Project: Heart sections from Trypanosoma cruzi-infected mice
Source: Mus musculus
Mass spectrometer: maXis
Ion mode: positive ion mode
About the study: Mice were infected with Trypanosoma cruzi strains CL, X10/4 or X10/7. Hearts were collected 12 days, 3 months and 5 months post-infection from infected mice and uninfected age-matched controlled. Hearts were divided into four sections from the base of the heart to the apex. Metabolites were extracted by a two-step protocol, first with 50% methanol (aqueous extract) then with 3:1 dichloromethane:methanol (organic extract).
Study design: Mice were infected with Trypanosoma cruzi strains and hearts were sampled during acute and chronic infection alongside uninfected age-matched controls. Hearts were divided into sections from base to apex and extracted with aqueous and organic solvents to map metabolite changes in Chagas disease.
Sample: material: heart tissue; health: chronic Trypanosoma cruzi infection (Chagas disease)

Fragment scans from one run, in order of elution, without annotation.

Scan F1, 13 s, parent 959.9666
(959.9633) 100.0
(957.9964) 63.0
(922.0184) 12.9
(902.9780) 11.6
(837.2065) 12.9
(825.9837) 30.1
(813.0233) 14.5
(733.1253) 13.3
(677.9615) 10.8
(597.3889) 19.7
(586.7356) 10.8
(581.9173) 16.9
(476.0623) 10.8
(462.0162) 14.9
(363.9599) 19.3
(360.9063) 10.4
(357.9031) 14.9
(355.9114) 13.7
(352.9679) 10.0
(340.9038) 12.5
(272.9394) 12.9
(215.9984) 10.0

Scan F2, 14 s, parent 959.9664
(959.9609) 100.0
(957.9888) 31.4
(730.5566) 7.9
(577.9495) 5.9
(565.9498) 6.1
(545.9489) 5.7
(542.3212) 6.5
(529.1125) 6.1
(528.4926) 9.7
(497.1435) 6.1
(455.9691) 5.9
(445.9299) 8.3
(416.9422) 6.1
(394.9430) 6.7
(352.9209) 6.1
(314.9738) 6.3
(296.1680) 6.5
(268.9067) 8.7
(229.0057) 9.5
(185.9516) 5.7
(126.0727) 7.1
(95.0108) 5.9

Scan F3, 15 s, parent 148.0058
(130.0494) 14.5
(113.0844) 2.9
(102.0546) 3.1
(85.0850) 2.3
(85.0463) 5.2
(84.0829) 28.9
(84.0465) 100.0
(80.9487) 2.0

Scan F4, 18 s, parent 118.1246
(118.1255) 95.4
(101.1161) 7.6
(100.1136) 100.0
(100.0215) 6.3
(86.9926) 6.8

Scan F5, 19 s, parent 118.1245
(118.1239) 100.0
(105.0083) 5.2
(101.9709) 2.6
(101.1190) 5.8
(100.1141) 59.3
(96.9878) 3.1

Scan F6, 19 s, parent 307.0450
(307.0435) 39.8
(292.9958) 17.5
(291.0141) 21.2
(262.9750) 23.7
(238.0391) 12.8
(217.9999) 12.0
(204.0246) 13.1
(199.9900) 48.2
(198.9712) 12.0
(196.0658) 13.5
(191.0405) 12.0
(185.9592) 19.7
(184.0146) 100.0
(177.9884) 13.9
(169.9850) 16.8
(164.9958) 12.0
(161.0187) 12.0
(160.9403) 13.1
(132.0794) 16.4
(112.8947) 13.1
(100.0077) 13.1
(81.0449) 12.4

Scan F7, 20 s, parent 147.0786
(130.0506) 11.3
(123.0127) 2.2
(102.0565) 2.7
(85.0518) 2.2
(85.0317) 2.5
(84.0831) 20.8
(84.0461) 100.0

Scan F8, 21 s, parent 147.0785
(147.0784) 4.2
(137.0440) 2.8
(130.0531) 16.1
(123.0164) 4.0
(102.0587) 2.4
(87.0465) 2.9
(85.0316) 4.3
(84.0836) 14.0
(84.0465) 100.0

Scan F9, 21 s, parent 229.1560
(229.1569) 100.0
(201.0031) 4.9
(191.0111) 2.2
(188.0979) 2.0
(185.0143) 2.5
(184.0089) 5.2
(174.9892) 3.6
(170.0855) 2.5
(168.1226) 3.2
(161.0483) 2.1
(143.0941) 2.0
(142.0885) 53.0
(139.0399) 2.6
(124.0785) 9.8
(124.0243) 2.0
(116.0718) 2.4
(114.0556) 8.7
(112.0548) 2.1
(100.0747) 2.1
(96.0826) 14.6
(86.0593) 2.6
(83.0569) 1.9

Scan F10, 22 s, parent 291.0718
(291.0680) 14.6
(262.0197) 13.7
(258.1071) 11.1
(248.9959) 10.5
(236.9327) 14.3
(226.0694) 11.4
(219.9905) 13.1
(208.0798) 11.4
(202.0129) 11.4
(199.9710) 10.8
(190.9721) 11.4
(189.0552) 10.8
(184.0134) 100.0
(181.9942) 18.9
(166.0054) 32.9
(165.0649) 11.4
(165.0228) 14.0
(159.0278) 38.5
(136.0557) 16.9
(130.0495) 12.0
(100.0078) 12.5
(84.0456) 10.2

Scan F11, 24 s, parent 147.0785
(130.0511) 10.4
(112.1080) 4.4
(101.0761) 3.4
(84.0835) 14.8
(84.0460) 100.0

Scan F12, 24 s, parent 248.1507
(248.1519) 63.0
(242.0450) 8.3
(205.0867) 5.5
(190.9675) 5.7
(184.9321) 5.3
(183.0026) 7.7
(179.0213) 5.5
(176.0494) 7.7
(162.9757) 6.5
(160.9864) 6.1
(154.9384) 9.7
(151.0476) 5.7
(145.0515) 6.5
(137.0498) 5.9
(136.0659) 8.3
(123.0571) 5.7
(114.0715) 7.9
(105.0717) 6.5
(104.0620) 6.3
(103.0370) 5.9
(86.0980) 8.3
(85.0307) 100.0

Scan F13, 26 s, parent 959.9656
(959.9650) 100.0
(957.9884) 57.1
(955.8891) 14.2
(842.9803) 14.6
(691.9601) 14.2
(613.9715) 17.3
(601.9406) 16.8
(575.8188) 23.4
(534.0212) 20.3
(490.8854) 18.1
(406.8457) 15.0
(404.9857) 13.3
(357.9013) 26.5
(356.8978) 25.7
(333.8314) 14.2
(321.9388) 17.7
(291.0800) 20.3
(202.9969) 19.9
(146.1673) 20.8
(137.0459) 28.8
(114.0701) 13.7
(84.0838) 18.1

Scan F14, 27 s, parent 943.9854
(943.9940) 100.0
(924.1196) 7.4
(846.9841) 6.3
(833.7781) 6.0
(691.8814) 6.3
(666.7827) 6.3
(654.8834) 8.4
(627.0527) 6.5
(592.8101) 8.6
(591.9023) 6.5
(485.9861) 5.8
(385.9337) 10.2
(382.9660) 7.0
(358.8943) 7.2
(335.9290) 7.0
(319.8828) 8.6
(313.0659) 9.1
(169.9885) 10.2
(146.1672) 14.6
(137.0473) 10.0
(136.0642) 7.0
(97.0337) 9.1

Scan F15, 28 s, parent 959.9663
(959.9634) 100.0
(958.0009) 49.4
(898.0256) 8.9
(691.9987) 8.0
(682.9753) 8.0
(599.9286) 8.6
(511.3757) 16.4
(499.0070) 11.3
(381.0373) 9.5
(340.9425) 8.3
(321.9285) 11.3
(290.9570) 9.2
(273.9207) 8.3
(270.9470) 8.9
(259.9441) 14.9
(246.1034) 11.6
(199.0717) 8.0
(175.9797) 7.7
(159.0291) 10.1
(140.9847) 8.0
(119.0755) 9.2
(119.0256) 8.0

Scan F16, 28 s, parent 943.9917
(943.9907) 100.0
(942.1199) 10.7
(759.9012) 10.7
(726.8673) 11.4
(715.9415) 12.8
(676.7668) 9.3
(560.2257) 11.4
(533.4660) 8.6
(531.8167) 15.2
(526.9146) 10.4
(477.8692) 9.7
(465.8797) 11.1
(455.8668) 16.3
(425.0560) 9.3
(393.9214) 10.7
(342.9260) 9.3
(330.0592) 8.3
(300.9544) 8.3
(296.8751) 8.6
(146.1674) 15.9
(137.0449) 9.3
(136.0638) 11.4

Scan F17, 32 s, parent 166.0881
(120.9857) 3.3
(120.1589) 2.4
(120.0826) 100.0
(119.0490) 2.6
(118.0428) 4.2
(107.0614) 3.1
(107.0553) 2.2
(104.0271) 2.9
(103.0554) 37.7
(102.9734) 3.0
(100.9549) 3.5
(97.0410) 3.1
(96.0575) 2.3
(95.0502) 9.0
(91.0608) 3.8
(84.9617) 14.8
(79.0568) 7.9

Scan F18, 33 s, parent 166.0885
(149.0635) 2.1
(121.0866) 6.6
(120.0825) 100.0
(118.9427) 2.1
(118.1250) 2.0
(105.0467) 3.0
(104.0624) 2.4
(103.0563) 32.0
(103.0062) 2.3
(99.0018) 2.0
(93.0729) 11.1
(91.0588) 6.9
(84.9613) 20.1
(79.0570) 8.9

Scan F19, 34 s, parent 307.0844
(231.0453) 5.6
(229.0209) 5.9
(173.0731) 8.3
(171.0277) 5.3
(159.0164) 5.4
(142.0317) 6.6
(140.0173) 6.2
(134.9955) 4.7
(131.0277) 4.7
(116.9682) 4.8
(116.0171) 9.2
(114.0013) 6.9
(105.0339) 6.6
(100.0242) 5.0
(98.0085) 5.1
(91.0556) 6.3
(86.0972) 5.3
(86.0094) 4.8
(85.0422) 19.5
(84.0470) 100.0
(81.0504) 5.0
(76.0241) 12.8

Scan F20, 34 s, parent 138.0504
(138.0465) 16.0
(124.9705) 5.6
(121.0664) 16.4
(120.0236) 9.6
(119.0377) 33.3
(116.9711) 7.3
(111.0375) 14.4
(110.0369) 100.0
(94.0429) 40.0
(82.0411) 36.7

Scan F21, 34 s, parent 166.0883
(157.0014) 2.7
(121.0857) 4.6
(120.0830) 100.0
(118.0755) 3.3
(105.0458) 6.6
(103.0566) 39.8
(95.0519) 3.1
(93.0718) 6.6
(84.9612) 18.6
(79.0560) 4.1

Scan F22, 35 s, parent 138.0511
(138.0500) 95.3
(119.0376) 81.8
(118.9182) 8.6
(110.0716) 11.8
(110.0384) 100.0
(98.0862) 9.3
(94.0464) 12.5
(92.0605) 15.0
(92.0304) 17.9
(82.0425) 28.9

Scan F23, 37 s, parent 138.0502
(138.0483) 37.6
(122.0618) 11.2
(120.0271) 18.3
(119.0359) 60.6
(111.0397) 20.2
(110.0387) 100.0
(103.0535) 10.3
(95.0241) 16.8
(94.0426) 25.8
(92.0268) 9.3
(91.0564) 22.4
(83.0269) 8.4
(82.0406) 8.4

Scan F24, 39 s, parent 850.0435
(850.0436) 5.7
(809.0060) 15.0
(807.9994) 100.0
(697.0093) 5.3
(694.0051) 6.2
(693.9728) 5.0
(675.9808) 26.5
(583.9699) 5.4
(563.9761) 4.9
(543.9618) 8.3
(471.9565) 9.0
(359.9447) 5.5
(339.9319) 6.9
(319.9424) 10.5
(299.9364) 4.8
(263.9505) 5.0
(254.9742) 8.0
(245.9386) 18.9
(244.9352) 4.9
(232.9164) 4.9
(210.9171) 6.0
(175.9870) 11.7

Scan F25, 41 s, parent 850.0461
(850.0484) 10.3
(810.0001) 5.9
(809.0007) 24.7
(808.0037) 100.0
(695.9933) 10.7
(693.9883) 6.0
(675.9825) 32.5
(543.9516) 7.7
(471.9633) 8.6
(459.2674) 7.0
(451.9462) 11.9
(319.9330) 19.8
(299.9287) 10.4
(297.9340) 5.3
(247.9685) 8.3
(246.9246) 7.0
(245.9386) 26.5
(234.9729) 5.2
(182.9705) 8.3
(180.9751) 6.2
(175.9900) 13.8
(137.0471) 18.5

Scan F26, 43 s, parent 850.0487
(809.0082) 32.4
(807.9951) 100.0
(675.9779) 27.5
(655.9802) 7.3
(564.9603) 5.5
(563.9678) 15.9
(471.9532) 10.4
(409.9445) 6.3
(359.9423) 7.1
(348.9743) 6.7
(340.9214) 8.2
(328.9610) 6.2
(319.9366) 5.5
(299.9384) 7.6
(245.9352) 26.6
(243.9453) 7.3
(183.9572) 7.7
(182.9729) 11.7
(175.9890) 16.1
(151.9924) 5.5
(137.0486) 5.6
(129.1495) 5.4

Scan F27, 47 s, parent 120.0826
(120.0821) 94.0
(118.0669) 15.5
(105.0467) 30.5
(103.0554) 100.0
(102.0530) 9.3
(96.9968) 9.0
(95.0482) 3.0
(93.0736) 16.0
(92.0297) 17.0
(91.0556) 39.7

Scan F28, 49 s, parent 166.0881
(138.9920) 2.2
(121.0809) 2.7
(120.0828) 100.0
(107.0514) 3.9
(105.0493) 2.6
(103.0561) 35.6
(95.0510) 3.5
(93.0690) 3.4
(92.0583) 2.0
(91.0571) 4.5
(84.9617) 10.6
(79.0581) 5.5
(77.0407) 2.1

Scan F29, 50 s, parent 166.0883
(131.0500) 3.6
(121.0844) 5.4
(120.0824) 100.0
(107.0505) 8.9
(105.0477) 5.8
(103.0559) 50.7
(95.0114) 2.0
(93.0733) 3.2
(91.0565) 3.1
(84.9610) 12.3
(79.0550) 3.3

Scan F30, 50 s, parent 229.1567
(229.1574) 100.0
(179.0248) 7.1
(147.0316) 11.4
(143.0921) 9.4
(142.0883) 51.5
(137.9663) 3.0
(131.9738) 9.6
(125.9642) 10.2
(118.9468) 8.1
(114.0557) 9.4
(113.9685) 10.2
(106.0212) 10.2
(105.0353) 9.6
(101.9952) 2.8
(99.0506) 11.9
(97.9723) 6.3
(96.0819) 8.9
(90.9483) 10.4
(74.9573) 6.6
